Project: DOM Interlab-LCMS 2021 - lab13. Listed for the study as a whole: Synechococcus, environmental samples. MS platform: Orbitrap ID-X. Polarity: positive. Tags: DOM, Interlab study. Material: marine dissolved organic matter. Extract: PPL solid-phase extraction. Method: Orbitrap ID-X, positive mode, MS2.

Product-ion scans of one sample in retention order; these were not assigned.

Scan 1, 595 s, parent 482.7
	313.5 = 28
	327.5 = 33
	355.5 = 42
	373.5 = 50
	383.5 = 29
	387.6 = 48
	391.6 = 30
	401.6 = 34
	405.6 = 29
	405.6 = 41
	415.6 = 52
	415.6 = 44
	429.7 = 28
	433.6 = 33
	433.6 = 100
	433.7 = 45
	447.6 = 86
	447.7 = 67
	448.6 = 30
	465.7 = 83
	465.7 = 45
	482.7 = 34

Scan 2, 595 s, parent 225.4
	55.1 = 5
	57.1 = 19
	71.1 = 18
	81.2 = 32
	91.1 = 19
	93.2 = 18
	95.1 = 100
	95.2 = 19
	97.2 = 35
	105.2 = 19
	118.1 = 6
	119.2 = 18
	141.1 = 6
	147.3 = 29
	184.4 = 24
	197.3 = 20
	207.3 = 71
	225.4 = 90
	225.4 = 47

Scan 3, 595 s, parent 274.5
	57.1 = 5
	81.2 = 4
	83.2 = 3
	95.1 = 14
	99.1 = 4
	107.2 = 4
	111.2 = 3
	125.2 = 4
	161.3 = 5
	179.3 = 5
	189.3 = 3
	197.3 = 25
	207.3 = 29
	225.4 = 100
	239.4 = 8
	274.5 = 16

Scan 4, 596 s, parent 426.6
	271.4 = 28
	289.4 = 30
	299.4 = 41
	317.5 = 44
	331.5 = 53
	345.5 = 33
	349.5 = 41
	359.5 = 45
	363.5 = 27
	377.5 = 100
	377.6 = 28
	391.6 = 59
	391.6 = 33
	395.6 = 28
	409.6 = 77
	409.6 = 28
	426.7 = 15

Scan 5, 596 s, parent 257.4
	55.1 = 2
	57.1 = 7
	81.2 = 8
	95.1 = 36
	95.2 = 6
	97.2 = 8
	99.1 = 11
	105.2 = 6
	107.2 = 6
	109.2 = 6
	119.2 = 7
	147.3 = 8
	161.3 = 8
	189.3 = 8
	197.3 = 20
	207.3 = 55
	225.4 = 100

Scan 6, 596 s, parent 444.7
	115.2 = 18
	275.4 = 23
	289.4 = 24
	303.4 = 28
	317.5 = 38
	331.4 = 24
	335.5 = 44
	345.5 = 25
	349.5 = 28
	363.5 = 54
	367.5 = 37
	377.5 = 54
	377.6 = 24
	395.6 = 100
	409.6 = 52
	427.6 = 43
	444.6 = 24

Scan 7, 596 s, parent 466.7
	173.5 = 41
	311.5 = 31
	339.5 = 38
	357.5 = 41
	371.6 = 46
	385.5 = 32
	385.6 = 32
	389.5 = 31
	389.6 = 43
	399.6 = 61
	417.6 = 38
	417.6 = 90
	431.6 = 28
	431.6 = 93
	431.7 = 30
	435.6 = 31
	449.6 = 46
	449.7 = 100
	449.7 = 28
	466.7 = 23
	466.7 = 39
	466.8 = 95

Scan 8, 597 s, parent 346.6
	85.1 = 19
	163.2 = 12
	173.3 = 16
	183.3 = 9
	201.3 = 34
	219.4 = 34
	229.3 = 12
	237.4 = 10
	247.4 = 59
	251.4 = 22
	261.4 = 28
	265.4 = 26
	279.4 = 100
	280.4 = 15
	293.5 = 15
	311.5 = 16
	346.7 = 7

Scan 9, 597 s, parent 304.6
	58.1 = 10
	71.2 = 9
	74.1 = 18
	85.2 = 5
	86.1 = 3
	113.2 = 5
	118.2 = 4
	122.2 = 40
	129.1 = 4
	157.3 = 3
	185.3 = 3
	245.4 = 4
	245.4 = 3
	256.5 = 4
	273.4 = 4
	287.4 = 4
	304.6 = 100

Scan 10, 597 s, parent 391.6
	85.1 = 18
	113.2 = 44
	149.2 = 100
	167.2 = 12
	229.3 = 10
	269.4 = 11
	271.4 = 11
	274.5 = 47
	297.4 = 12
	299.5 = 14
	313.5 = 12
	313.5 = 12
	329.5 = 11
	343.5 = 10
	357.5 = 17
	375.6 = 37
	391.6 = 34
	391.6 = 21

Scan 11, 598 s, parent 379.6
	149.2 = 100
	191.3 = 52
	203.3 = 65
	227.3 = 56
	245.4 = 47
	250.3 = 64
	259.4 = 46
	273.4 = 64
	285.4 = 50
	287.4 = 74
	329.5 = 56
	345.5 = 60
	361.6 = 90
	363.5 = 74
	379.5 = 67
	379.6 = 65

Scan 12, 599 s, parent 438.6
	301.4 = 36
	311.4 = 32
	315.5 = 33
	329.5 = 44
	343.5 = 47
	347.5 = 32
	361.5 = 50
	371.5 = 33
	375.6 = 31
	389.5 = 82
	389.6 = 41
	403.6 = 71
	403.6 = 65
	421.6 = 100
	421.6 = 61
	438.6 = 36

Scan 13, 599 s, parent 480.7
	325.5 = 30
	353.5 = 29
	371.5 = 36
	371.6 = 28
	385.5 = 36
	385.6 = 44
	389.5 = 29
	403.6 = 40
	413.6 = 47
	413.6 = 53
	417.6 = 30
	427.6 = 33
	431.6 = 78
	431.6 = 70
	445.6 = 62
	445.7 = 96
	449.6 = 28
	463.7 = 85
	463.7 = 100
	464.7 = 22
	480.7 = 48
	480.7 = 41

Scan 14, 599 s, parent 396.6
	273.4 = 47
	277.4 = 57
	287.4 = 58
	293.4 = 52
	301.4 = 53
	305.4 = 45
	311.5 = 51
	319.5 = 62
	325.5 = 43
	329.5 = 41
	343.5 = 43
	347.5 = 69
	347.5 = 83
	361.6 = 99
	379.6 = 81
	379.6 = 100

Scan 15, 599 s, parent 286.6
	57.1 = 8
	58.1 = 2
	69.1 = 2
	71.2 = 6
	85.2 = 3
	86.1 = 28
	100.2 = 10
	104.2 = 4
	111.2 = 4
	113.2 = 26
	173.5 = 2
	227.3 = 1
	237.4 = 2
	268.5 = 100
	269.5 = 4
	286.6 = 48
	286.6 = 5

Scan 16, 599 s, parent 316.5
	123.2 = 12
	125.2 = 7
	153.2 = 11
	165.3 = 15
	189.3 = 8
	203.3 = 8
	205.3 = 14
	221.3 = 9
	221.4 = 13
	225.3 = 7
	231.4 = 12
	249.4 = 9
	249.4 = 43
	267.4 = 19
	267.4 = 100
	299.4 = 7
	299.5 = 10

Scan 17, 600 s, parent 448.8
	71.1 = 5
	83.1 = 5
	85.1 = 13
	101.2 = 5
	173.5 = 6
	270.5 = 8
	288.6 = 100
	289.6 = 13
	311.5 = 5
	339.5 = 5
	371.6 = 5
	389.6 = 5
	399.6 = 7
	413.6 = 11
	417.6 = 9
	431.6 = 11
	431.7 = 4
	448.6 = 6
	448.7 = 3
	448.8 = 77

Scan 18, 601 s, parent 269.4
	83.1 = 16
	95.2 = 12
	107.2 = 13
	109.2 = 10
	111.2 = 100
	115.2 = 5
	119.2 = 12
	121.2 = 18
	133.2 = 9
	159.3 = 15
	167.3 = 30
	173.3 = 9
	201.3 = 11
	219.4 = 17
	233.4 = 10
	237.4 = 17
	255.4 = 29

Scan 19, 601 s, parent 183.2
	57.0 = 13
	60.0 = 14
	67.1 = 8
	73.0 = 11
	81.2 = 9
	91.0 = 9
	95.2 = 15
	98.1 = 6
	101.1 = 14
	105.2 = 7
	109.2 = 11
	114.1 = 100
	119.1 = 44
	123.2 = 39
	132.1 = 18
	142.1 = 16
	142.1 = 26
	155.1 = 11
	173.5 = 8
	173.5 = 8
	183.3 = 10
	183.3 = 9

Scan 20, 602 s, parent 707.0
	119.2 = 3
	146.8 = 3
	146.9 = 4
	146.9 = 3
	149.2 = 3
	151.2 = 3
	173.5 = 5
	177.3 = 3
	189.3 = 3
	230.5 = 11
	244.5 = 27
	245.5 = 7
	288.6 = 100
	289.6 = 20
	448.6 = 3
	658.9 = 4
	672.0 = 3
	690.0 = 3
	690.1 = 3
	691.0 = 3
	707.0 = 4
	707.1 = 5

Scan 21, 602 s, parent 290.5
	88.2 = 4
	106.2 = 2
	115.2 = 1
	121.2 = 3
	135.3 = 2
	139.2 = 8
	145.2 = 4
	163.3 = 11
	167.3 = 8
	181.3 = 4
	191.3 = 9
	195.3 = 4
	209.3 = 23
	227.4 = 30
	241.4 = 20
	272.6 = 5
	290.6 = 100

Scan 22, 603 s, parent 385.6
	163.2 = 21
	173.3 = 27
	173.5 = 32
	207.3 = 54
	215.3 = 26
	233.3 = 26
	275.4 = 24
	309.4 = 24
	337.5 = 31
	337.5 = 33
	349.6 = 28
	351.5 = 26
	369.6 = 24
	385.5 = 38
	385.6 = 24
	385.6 = 100

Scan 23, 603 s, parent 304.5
	69.1 = 5
	81.2 = 2
	95.2 = 2
	107.2 = 2
	111.2 = 6
	113.2 = 100
	114.2 = 4
	167.3 = 3
	173.5 = 2
	181.3 = 6
	209.4 = 6
	219.4 = 3
	237.4 = 19
	245.4 = 3
	255.4 = 27
	256.4 = 2
	269.4 = 6

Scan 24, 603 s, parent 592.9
	107.2 = 9
	109.2 = 11
	115.2 = 29
	119.2 = 9
	123.2 = 11
	175.2 = 8
	213.3 = 10
	214.5 = 25
	230.5 = 30
	233.3 = 8
	244.5 = 100
	245.5 = 10
	271.4 = 8
	288.6 = 16
	497.7 = 11
	525.7 = 11
	543.7 = 11
	543.8 = 18
	557.8 = 25
	557.8 = 12
	575.9 = 13
	592.8 = 27

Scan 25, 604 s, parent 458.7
	173.5 = 33
	303.5 = 31
	331.5 = 53
	349.5 = 33
	349.5 = 39
	359.5 = 41
	363.5 = 42
	367.5 = 30
	377.5 = 51
	381.6 = 34
	391.6 = 80
	391.6 = 30
	409.6 = 55
	409.6 = 100
	410.6 = 30
	423.6 = 64
	441.7 = 42
	458.7 = 34

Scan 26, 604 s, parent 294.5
	57.1 = 19
	69.1 = 10
	73.1 = 1
	73.1 = 6
	95.1 = 9
	97.2 = 4
	129.2 = 4
	131.2 = 5
	155.3 = 9
	171.3 = 100
	172.3 = 4
	173.5 = 3
	175.3 = 2
	203.3 = 3
	217.3 = 3
	235.4 = 2
	263.4 = 6

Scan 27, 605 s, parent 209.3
	55.1 = 27
	79.1 = 35
	85.0 = 6
	93.2 = 35
	97.2 = 66
	107.2 = 27
	121.2 = 39
	125.2 = 58
	127.1 = 6
	135.3 = 30
	139.2 = 38
	145.2 = 42
	149.2 = 37
	163.3 = 71
	167.3 = 31
	181.3 = 32
	191.3 = 79
	209.3 = 100
	209.4 = 33

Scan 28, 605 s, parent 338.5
	69.1 = 27
	69.1 = 41
	73.1 = 42
	117.2 = 100
	129.2 = 59
	151.2 = 29
	155.3 = 42
	171.3 = 53
	219.3 = 37
	243.4 = 35
	261.4 = 28
	261.4 = 66
	289.4 = 32
	303.5 = 55
	307.5 = 51
	321.5 = 82
	321.5 = 29

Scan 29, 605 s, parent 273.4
	61.1 = 1
	95.2 = 10
	97.2 = 13
	113.2 = 8
	115.2 = 3
	121.2 = 14
	125.2 = 9
	135.3 = 12
	139.2 = 44
	145.2 = 18
	163.3 = 44
	167.3 = 36
	181.3 = 14
	191.3 = 35
	195.3 = 11
	209.3 = 64
	227.4 = 100
	241.4 = 14

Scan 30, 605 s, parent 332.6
	70.1 = 2
	88.2 = 8
	101.2 = 2
	102.2 = 4
	149.2 = 2
	173.5 = 2
	205.3 = 1
	255.4 = 2
	265.4 = 1
	270.5 = 42
	271.6 = 4
	273.4 = 2
	301.4 = 2
	314.6 = 3
	315.5 = 2
	332.6 = 100
